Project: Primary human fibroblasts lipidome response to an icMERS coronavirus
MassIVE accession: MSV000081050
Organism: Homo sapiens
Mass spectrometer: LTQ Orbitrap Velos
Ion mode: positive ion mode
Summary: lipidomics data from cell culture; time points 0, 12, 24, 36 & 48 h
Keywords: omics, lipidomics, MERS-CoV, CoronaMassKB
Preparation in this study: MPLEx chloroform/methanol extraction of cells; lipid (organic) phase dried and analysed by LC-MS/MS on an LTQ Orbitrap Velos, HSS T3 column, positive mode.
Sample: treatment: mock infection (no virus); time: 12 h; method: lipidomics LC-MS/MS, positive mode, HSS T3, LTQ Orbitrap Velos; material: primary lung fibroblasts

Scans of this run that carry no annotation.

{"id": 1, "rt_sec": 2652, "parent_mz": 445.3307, "mz": [436.954,429.178,428.480,427.468,409.456,307.206,305.278,289.175,287.145,149.032,141.125,139.042,99.090,85.119], "int": [136,999,159,437,58,452,115,686,686,111,524,743,163,198]}

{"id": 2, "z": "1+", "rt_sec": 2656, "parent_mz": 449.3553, "mz": [431.501,309.228,308.214,307.105,291.192,290.226,289.319,143.081,142.089,141.065,100.122,99.033,86.049,83.104], "int": [394,921,840,212,675,454,244,194,659,999,135,226,178,70]}

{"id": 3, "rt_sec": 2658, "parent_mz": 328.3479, "mz": [311.295,310.354,298.332,283.221,271.277,265.012,253.016,252.048,251.059,235.299,215.215,212.136,174.974,111.066], "int": [491,709,354,596,376,122,999,285,453,215,142,123,131,148]}

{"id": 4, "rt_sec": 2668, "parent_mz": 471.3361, "mz": [454.473,453.451,429.337,427.505,425.463,415.385,413.388,411.418,331.213,330.225,329.248,271.213,270.213,191.107], "int": [210,545,64,131,64,140,112,71,283,999,465,250,232,65]}

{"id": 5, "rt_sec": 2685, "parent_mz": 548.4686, "mz": [540.226,531.553,530.675,512.542,503.070,490.701,489.385,488.520,475.721,463.654,313.339,305.220,291.200,237.239], "int": [471,713,999,291,185,172,143,145,293,121,370,217,180,395]}

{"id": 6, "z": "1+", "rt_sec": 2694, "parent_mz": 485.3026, "mz": [468.553,467.522,453.532,443.972,443.198,429.308,428.461,427.355,425.320,394.442,359.350,354.904,296.329,261.301], "int": [365,999,67,72,65,83,72,70,172,61,72,58,123,74]}

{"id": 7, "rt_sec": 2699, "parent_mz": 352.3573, "mz": [335.287,334.403,321.385,303.312,282.339,268.227,254.276,240.277,226.247,198.192,184.157,170.050,156.101,142.113], "int": [319,499,756,999,886,560,781,394,501,617,341,376,319,350]}

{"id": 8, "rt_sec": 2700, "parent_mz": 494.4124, "mz": [477.398,476.475,449.397,448.395,439.236], "int": [67,122,999,216,49]}

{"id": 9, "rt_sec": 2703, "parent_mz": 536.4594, "mz": [536.466,433.757,415.037,359.026,344.976,341.018,299.062,281.052,270.169,223.066,195.138,149.045,104.107,94.983], "int": [78,64,693,162,120,140,906,999,253,138,150,499,91,67]}

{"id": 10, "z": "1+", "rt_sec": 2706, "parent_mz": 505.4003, "mz": [497.038,488.407,487.523,469.327,459.474,447.530,445.407,408.430,359.396,344.982,303.775,213.105,192.114,129.999], "int": [106,193,999,120,115,77,209,81,145,75,123,74,88,184]}

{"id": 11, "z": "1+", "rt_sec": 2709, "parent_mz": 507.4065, "mz": [490.450,489.490,488.578,477.451,471.577,461.540,451.402,448.400,447.526,409.427,395.364,387.374,360.695,225.145], "int": [90,999,94,119,110,83,70,146,234,70,53,60,62,122]}

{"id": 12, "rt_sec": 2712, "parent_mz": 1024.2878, "mz": [1007.372,973.921,852.363,668.306,650.335,622.289,340.033,293.294], "int": [80,49,54,501,999,49,196,51]}

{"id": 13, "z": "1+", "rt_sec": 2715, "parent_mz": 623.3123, "mz": [606.243,604.941,321.991,267.189,249.186], "int": [999,59,402,645,44]}

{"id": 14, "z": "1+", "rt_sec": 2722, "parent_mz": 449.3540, "mz": [431.505,309.228,308.267,307.280,291.201,290.253,289.270,143.102,142.119,141.090,100.079,99.077,86.046,85.074], "int": [173,460,391,88,977,876,382,175,755,999,151,320,173,349]}

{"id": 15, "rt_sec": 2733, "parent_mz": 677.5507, "mz": [186.078,185.077,184.074], "int": [123,289,999]}

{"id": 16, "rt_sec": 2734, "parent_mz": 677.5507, "mz": [659.643,186.005,185.031,184.016], "int": [148,183,382,999]}

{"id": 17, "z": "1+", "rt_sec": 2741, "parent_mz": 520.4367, "mz": [503.393,502.555,500.410,485.503,469.017,464.453,460.303,447.453,435.385,264.801,264.176,242.122,235.169,132.971], "int": [999,952,56,45,42,81,58,516,164,94,511,44,44,65]}

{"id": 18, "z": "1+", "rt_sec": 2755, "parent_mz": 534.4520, "mz": [525.636,517.374,516.571,515.572,502.581,499.479,490.464,479.452,452.503,447.393,421.491,415.870,392.327,221.080], "int": [204,552,999,85,72,83,57,206,51,353,62,65,50,49]}

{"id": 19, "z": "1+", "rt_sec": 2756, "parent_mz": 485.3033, "mz": [476.408,468.483,467.501,452.503,440.474,425.407,423.469,399.962,367.340,359.372,337.273,317.254,313.228,165.198], "int": [133,500,999,71,161,288,179,56,73,156,82,69,85,62]}

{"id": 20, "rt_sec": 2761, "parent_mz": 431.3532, "mz": [414.423,413.449,403.388,320.915,318.991,314.388,221.172,207.118,167.045,166.052,165.045,118.057], "int": [45,447,141,73,68,999,48,83,370,123,132,208]}

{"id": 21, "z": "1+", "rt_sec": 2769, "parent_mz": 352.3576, "mz": [335.260,334.329,317.309,316.277,311.228,295.203,294.362,282.309,268.221,226.273,197.191,184.081,144.912,97.095], "int": [781,999,179,186,221,168,343,356,164,243,122,312,130,330]}

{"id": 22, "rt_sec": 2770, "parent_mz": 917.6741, "mz": [471.438,470.461,469.455,287.009], "int": [539,999,489,56]}

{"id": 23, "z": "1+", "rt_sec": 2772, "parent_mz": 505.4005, "mz": [488.462,487.535,477.488,467.264,460.468,459.485,447.451,445.444,431.484,420.931,404.444,373.276,357.436,179.168], "int": [999,886,305,223,531,259,340,699,390,236,301,272,379,358]}

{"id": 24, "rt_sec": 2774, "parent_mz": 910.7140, "mz": [826.646,668.656,651.643,650.613,649.609,629.682,628.643,627.568,283.998,282.974], "int": [62,63,188,999,192,42,254,132,135,767]}

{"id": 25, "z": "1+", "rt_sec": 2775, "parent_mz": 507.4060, "mz": [499.574,490.560,489.576,488.328,462.538,461.820,451.286,449.668,448.456,447.426,423.476,243.043,241.138,225.166], "int": [66,161,999,69,142,87,116,80,118,324,76,81,69,134]}

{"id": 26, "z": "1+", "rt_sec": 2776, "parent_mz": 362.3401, "mz": [362.341,347.355,326.728,270.298,254.905,190.174,168.832,116.944,115.153,109.102,101.974,99.920,96.876,94.098], "int": [999,44,42,39,43,38,41,45,40,56,38,37,39,40]}

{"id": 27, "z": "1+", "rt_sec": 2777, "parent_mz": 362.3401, "mz": [326.209,318.312,315.281,307.951,307.233,303.167,270.247,250.209,246.180,231.269,222.281,215.014,163.172,162.019], "int": [257,231,241,479,510,633,357,148,999,243,263,183,520,162]}

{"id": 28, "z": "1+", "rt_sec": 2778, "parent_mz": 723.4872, "mz": [706.630,705.624,704.546,665.726,664.657,625.762,599.618,541.484,538.749,538.096,515.452,364.381,363.733,184.078], "int": [998,579,230,554,999,434,869,182,745,414,161,160,193,851]}

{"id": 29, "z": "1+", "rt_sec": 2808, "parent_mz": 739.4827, "mz": [721.730,694.441,681.595,680.606,679.803,665.447,663.490,641.637,615.597,608.714,603.575,598.548,503.348,265.263], "int": [78,84,172,999,88,68,70,210,78,81,85,155,221,80]}

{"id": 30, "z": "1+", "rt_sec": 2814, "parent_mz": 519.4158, "mz": [510.941,502.331,501.508,491.323,483.560,475.505,463.284,461.476,459.480,419.344,407.122,363.256,347.251,289.111], "int": [138,116,999,90,142,145,963,88,88,153,119,73,60,69]}

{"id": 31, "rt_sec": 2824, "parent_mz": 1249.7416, "mz": [1046.793,884.719,730.354], "int": [685,999,42]}

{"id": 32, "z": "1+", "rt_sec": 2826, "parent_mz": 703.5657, "mz": [685.760,186.028,185.009,184.018], "int": [157,91,278,999]}

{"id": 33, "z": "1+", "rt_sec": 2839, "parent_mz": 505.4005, "mz": [497.030,495.037,488.416,487.515,469.687,460.399,445.156,419.437,393.465,380.679,339.393,322.355,223.248], "int": [132,50,89,999,111,56,71,60,42,58,42,70,51]}

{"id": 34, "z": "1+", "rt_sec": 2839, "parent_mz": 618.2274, "mz": [608.982,601.429,600.583,599.685,564.605,559.576,558.526,557.540,545.555,544.534,523.615,341.671,308.243,274.246], "int": [256,686,999,951,145,226,232,157,215,443,156,141,245,183]}

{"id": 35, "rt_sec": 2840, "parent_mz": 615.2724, "mz": [598.230,597.044,342.144,341.168,340.072,239.249], "int": [999,93,159,47,42,315]}

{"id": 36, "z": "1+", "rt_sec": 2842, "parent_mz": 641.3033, "mz": [624.690,623.632,622.981,597.776,596.314,585.506,529.530,517.492,500.694,355.395,354.347,353.375,341.393,328.357], "int": [324,827,229,318,262,326,242,999,412,341,456,342,273,399]}

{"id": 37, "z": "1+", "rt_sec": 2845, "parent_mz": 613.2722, "mz": [596.304,595.629,340.033,239.212], "int": [999,220,278,599]}

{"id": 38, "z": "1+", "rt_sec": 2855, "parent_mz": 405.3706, "mz": [294.238,293.244], "int": [69,999]}

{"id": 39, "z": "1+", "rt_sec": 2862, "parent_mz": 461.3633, "mz": [321.232,307.196,303.223,289.138,166.962,155.087,148.950,141.070,99.061,85.075,83.050], "int": [572,715,615,977,57,577,126,999,541,461,110]}

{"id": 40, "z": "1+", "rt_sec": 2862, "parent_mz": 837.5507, "mz": [806.037,778.607,654.617,652.537,538.630,495.046,453.682,446.127,268.248,207.997,188.243,185.078,184.074,146.981], "int": [54,347,999,245,45,53,46,45,52,47,49,70,529,101]}

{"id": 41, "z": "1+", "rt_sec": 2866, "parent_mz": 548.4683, "mz": [540.031,531.568,530.490,516.513,513.519,512.722,495.406,493.330,490.584,489.691,461.501,446.530,323.356,270.264], "int": [414,295,999,147,145,225,150,742,195,229,109,114,125,117]}

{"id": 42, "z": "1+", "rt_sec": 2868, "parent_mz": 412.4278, "mz": [394.406,301.141,189.016,171.005], "int": [49,999,216,105]}

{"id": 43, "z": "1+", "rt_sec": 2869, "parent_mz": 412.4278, "mz": [398.676,395.441,394.360,382.662,377.348,366.323,352.342,342.240,334.399,326.364,301.251,171.002,167.191,123.126], "int": [71,951,999,59,768,128,150,87,101,150,882,72,154,154]}

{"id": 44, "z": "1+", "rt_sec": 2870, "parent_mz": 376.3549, "mz": [359.364,358.364,341.089,331.364,321.104,316.226,302.268,299.291,259.254,246.257,213.270,161.084,111.141,109.118], "int": [603,999,128,179,92,183,163,267,123,216,104,94,96,172]}

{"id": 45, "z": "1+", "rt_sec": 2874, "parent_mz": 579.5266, "mz": [571.083,562.708,561.623,505.689,504.709,267.257,266.279,265.254,239.283,237.237,165.144,151.171,135.100,123.009], "int": [208,122,427,95,154,327,870,999,424,266,125,143,194,120]}

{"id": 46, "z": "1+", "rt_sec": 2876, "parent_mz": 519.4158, "mz": [510.949,502.567,501.482,477.527,474.267,463.391,461.404,459.465,445.421,416.443,400.292,311.324,239.232,123.122], "int": [109,139,999,53,102,108,130,93,66,59,76,55,66,70]}

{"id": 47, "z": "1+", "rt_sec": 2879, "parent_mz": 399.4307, "mz": [382.472,381.397,354.434,339.321,299.161,273.217,255.157,199.093,128.988], "int": [60,312,866,43,999,56,187,158,42]}

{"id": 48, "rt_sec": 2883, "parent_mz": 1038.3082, "mz": [1021.255,682.339,664.321,663.297,340.073], "int": [77,764,999,55,121]}

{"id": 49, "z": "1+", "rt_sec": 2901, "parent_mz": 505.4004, "mz": [497.352,488.554,487.590,486.766,476.792,459.668,449.447,448.385,447.442,445.489,431.410,379.406,375.419,283.055], "int": [125,233,999,176,58,59,370,110,284,148,84,87,78,70]}

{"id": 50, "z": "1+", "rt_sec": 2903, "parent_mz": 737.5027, "mz": [639.430,596.474,185.077,184.074], "int": [70,130,96,999]}

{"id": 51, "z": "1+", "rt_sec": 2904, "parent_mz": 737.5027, "mz": [719.773,718.660,679.589,677.563,639.522,625.737,596.619,595.600,552.582,551.573,184.027], "int": [78,53,104,57,106,62,999,136,765,55,189]}

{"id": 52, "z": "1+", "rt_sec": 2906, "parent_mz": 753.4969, "mz": [736.616,735.698,718.355,706.685,694.906,694.230,672.605,604.935,553.574,459.502,430.481,392.458,262.132,184.056], "int": [160,542,110,277,369,261,115,107,99,106,118,202,119,999]}

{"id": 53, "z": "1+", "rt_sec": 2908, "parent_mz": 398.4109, "mz": [381.340,380.442,364.293,352.352,340.374,339.328,338.393,327.246,310.269,300.328,299.213,272.297,199.073,184.095], "int": [385,999,77,114,253,66,136,148,71,107,832,72,110,75]}

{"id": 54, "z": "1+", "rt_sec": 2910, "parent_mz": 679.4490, "mz": [623.543,622.893,607.488,567.448,184.035], "int": [999,64,45,217,138]}

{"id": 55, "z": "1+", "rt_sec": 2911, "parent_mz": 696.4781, "mz": [679.585,678.922,648.521,640.579], "int": [999,135,234,120]}

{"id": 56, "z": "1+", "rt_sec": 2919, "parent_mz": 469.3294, "mz": [452.366,451.408,450.445,437.396,433.522,424.520,423.412,410.448,409.412,387.347,330.161,329.175,255.199,216.106], "int": [701,999,248,53,90,56,54,75,122,90,86,936,47,129]}

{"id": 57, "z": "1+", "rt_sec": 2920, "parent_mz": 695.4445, "mz": [647.422,639.387,591.361,555.325,535.299,509.244,499.256,479.237,419.236,363.173,307.109,221.154,184.074,137.096], "int": [214,93,565,102,638,106,91,122,423,999,117,596,134,85]}

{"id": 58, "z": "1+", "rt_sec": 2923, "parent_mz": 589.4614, "mz": [572.676,571.601,561.600,557.684,554.329,553.704,531.464,529.711,513.505,353.380,319.350,265.306,251.248,225.188], "int": [213,999,104,131,154,87,506,132,95,98,115,134,141,111]}

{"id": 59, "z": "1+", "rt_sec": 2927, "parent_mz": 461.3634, "mz": [321.191,307.180,303.088,289.077,155.068,148.978,141.028,113.056,99.064,85.031,83.117], "int": [287,387,940,999,682,98,709,92,336,277,40]}

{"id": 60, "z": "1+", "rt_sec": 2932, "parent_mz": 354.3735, "mz": [337.313,336.282,327.265,325.114,298.369,297.254,285.128,267.053,242.259,213.234,211.084,175.163,165.140,103.134], "int": [525,530,138,87,669,78,164,82,67,88,73,333,91,999]}

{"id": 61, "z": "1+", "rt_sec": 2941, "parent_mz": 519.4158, "mz": [511.063,502.460,501.551,500.687,483.320,477.331,474.465,461.405,459.352,445.415,417.476,281.354], "int": [60,159,999,87,68,42,76,102,55,47,53,42]}

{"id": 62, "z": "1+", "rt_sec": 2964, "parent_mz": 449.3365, "mz": [431.429,352.195,309.253,308.193,291.121,290.134,289.154,150.005,143.132,142.101,141.098,99.080,86.059,85.082], "int": [999,93,271,198,653,691,282,110,138,424,453,113,143,215]}

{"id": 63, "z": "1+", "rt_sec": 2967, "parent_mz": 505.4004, "mz": [497.034,489.008,488.407,469.540,461.331,459.708,447.472,445.536,443.369,431.504,375.442,351.434,223.193,210.210], "int": [215,411,658,174,146,173,999,215,134,188,176,146,141,185]}

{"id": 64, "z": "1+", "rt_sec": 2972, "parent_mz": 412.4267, "mz": [395.366,394.469,393.768,356.369,352.401,301.169,300.366], "int": [310,999,70,50,71,347,230]}

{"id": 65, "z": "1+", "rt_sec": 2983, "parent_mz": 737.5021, "mz": [661.440,639.442,605.377,552.508,345.187,327.175,299.143,185.078,184.074], "int": [81,999,64,60,52,159,79,49,231]}

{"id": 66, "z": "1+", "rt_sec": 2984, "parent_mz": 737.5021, "mz": [679.650,639.580,552.644,551.770,184.038], "int": [257,999,544,57,47]}

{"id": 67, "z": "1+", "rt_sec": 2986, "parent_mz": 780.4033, "mz": [721.635,693.638,597.632,184.971,184.031], "int": [149,104,43,52,999]}

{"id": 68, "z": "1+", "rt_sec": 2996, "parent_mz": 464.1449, "mz": [431.088,361.027,360.029,359.030,343.016,342.018,341.018,326.985,225.045,151.042,149.045], "int": [334,999,187,188,819,130,167,45,57,117,247]}

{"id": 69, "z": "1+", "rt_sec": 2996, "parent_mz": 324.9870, "mz": [307.284,306.376,283.300,279.242,268.252,267.263,265.059,253.214,251.180,238.281,237.098,224.108,209.263,143.189], "int": [999,371,146,175,106,150,289,103,99,76,173,92,61,124]}

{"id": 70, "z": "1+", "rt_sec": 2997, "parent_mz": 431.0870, "mz": [361.043,360.096,359.095,343.054,342.085,341.074], "int": [293,138,81,999,585,269]}

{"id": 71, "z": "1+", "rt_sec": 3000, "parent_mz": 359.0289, "mz": [340.993,326.967,315.100,292.963,247.026,205.178,203.989,198.061,155.836,146.883,130.877,96.054], "int": [999,486,426,473,422,431,379,438,448,447,503,402]}

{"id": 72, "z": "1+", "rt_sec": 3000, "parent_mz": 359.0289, "mz": [345.026,341.393,323.380,303.674,301.357,267.201,258.202,217.137,177.845,171.140,161.199,111.031,107.111,87.029], "int": [122,999,190,98,91,141,127,95,148,149,101,121,153,283]}

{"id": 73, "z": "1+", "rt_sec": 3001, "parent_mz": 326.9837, "mz": [326.985,310.963], "int": [999,11]}

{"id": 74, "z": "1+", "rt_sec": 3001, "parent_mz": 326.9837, "mz": [309.272,308.274,291.356,281.072,267.149,266.220,250.938,221.179,208.964,197.180,193.048,176.888,133.045,127.107], "int": [168,135,105,152,151,121,999,99,100,67,76,98,80,83]}

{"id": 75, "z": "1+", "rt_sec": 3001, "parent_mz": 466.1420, "mz": [433.087,425.104,363.025,362.028,361.027,345.014,344.017,343.015,324.969,179.810,169.054,151.042,149.045,123.117], "int": [554,61,999,360,513,973,308,454,83,57,78,185,248,119]}

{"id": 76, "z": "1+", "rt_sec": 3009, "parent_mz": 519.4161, "mz": [510.776,503.332,502.429,501.491,496.440,477.531,475.562,474.458,463.265,461.492,460.781,459.526,415.402,407.388], "int": [122,55,174,999,64,57,52,123,81,129,48,117,47,79]}

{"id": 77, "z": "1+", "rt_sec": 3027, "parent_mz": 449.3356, "mz": [433.144,432.376,431.480,309.283,308.271,291.189,290.213,289.120,142.145,141.056,99.135,85.063], "int": [999,110,429,154,122,357,289,100,185,272,88,110]}

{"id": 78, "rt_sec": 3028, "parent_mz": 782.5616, "mz": [723.621,599.598,186.079,185.009,184.011], "int": [204,48,76,196,999]}

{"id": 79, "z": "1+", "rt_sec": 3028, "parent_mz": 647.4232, "mz": [647.423,591.361,535.298,479.235], "int": [687,999,667,97]}

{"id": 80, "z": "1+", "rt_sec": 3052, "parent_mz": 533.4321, "mz": [525.079,516.573,515.550,501.727,487.493,477.490,475.396,473.510,457.374,452.432,399.370,291.262], "int": [134,327,999,49,70,45,155,177,46,51,58,45]}

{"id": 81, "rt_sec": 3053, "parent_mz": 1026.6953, "mz": [1008.990,864.638,850.724,840.889,702.688,603.524,540.618,522.646], "int": [54,367,51,56,159,46,999,331]}

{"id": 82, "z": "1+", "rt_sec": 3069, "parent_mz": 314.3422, "mz": [297.302,296.363,254.316], "int": [119,999,49]}

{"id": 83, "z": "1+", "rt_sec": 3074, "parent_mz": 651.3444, "mz": [634.429,633.795,632.603,595.531,371.137,322.058,295.307,277.275], "int": [937,250,58,63,53,549,999,137]}

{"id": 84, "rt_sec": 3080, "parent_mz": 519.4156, "mz": [511.006,502.494,501.516,461.395,459.473,393.263], "int": [47,137,999,63,117,46]}

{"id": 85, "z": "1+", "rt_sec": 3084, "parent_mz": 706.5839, "mz": [186.078,185.077,184.074], "int": [242,320,999]}

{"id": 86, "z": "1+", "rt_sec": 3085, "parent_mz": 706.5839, "mz": [688.690,687.713,186.031,185.017,184.056], "int": [64,92,169,302,999]}

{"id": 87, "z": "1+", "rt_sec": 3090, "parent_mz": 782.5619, "mz": [723.600,722.717,599.602,184.998,184.017], "int": [180,43,47,181,999]}

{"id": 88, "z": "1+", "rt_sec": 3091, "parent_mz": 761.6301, "mz": [577.519,186.078,185.077,184.074], "int": [105,43,118,999]}

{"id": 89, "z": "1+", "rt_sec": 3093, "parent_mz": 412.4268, "mz": [403.908,395.454,394.419,385.279,383.395,376.362,374.312,370.397,367.413,356.390,352.413,301.169,300.329,159.037], "int": [124,723,999,56,127,67,57,872,101,60,141,397,369,51]}

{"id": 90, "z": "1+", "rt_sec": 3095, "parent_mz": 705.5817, "mz": [687.631,686.629,185.976,184.982,184.010], "int": [63,107,49,200,999]}

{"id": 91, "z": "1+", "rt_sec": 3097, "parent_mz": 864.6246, "mz": [847.710,846.802,806.651,805.685,804.720,779.712,766.749,749.669,681.854,679.658,651.529,238.010,236.045,184.042], "int": [110,128,907,234,75,83,41,84,44,999,235,53,94,89]}
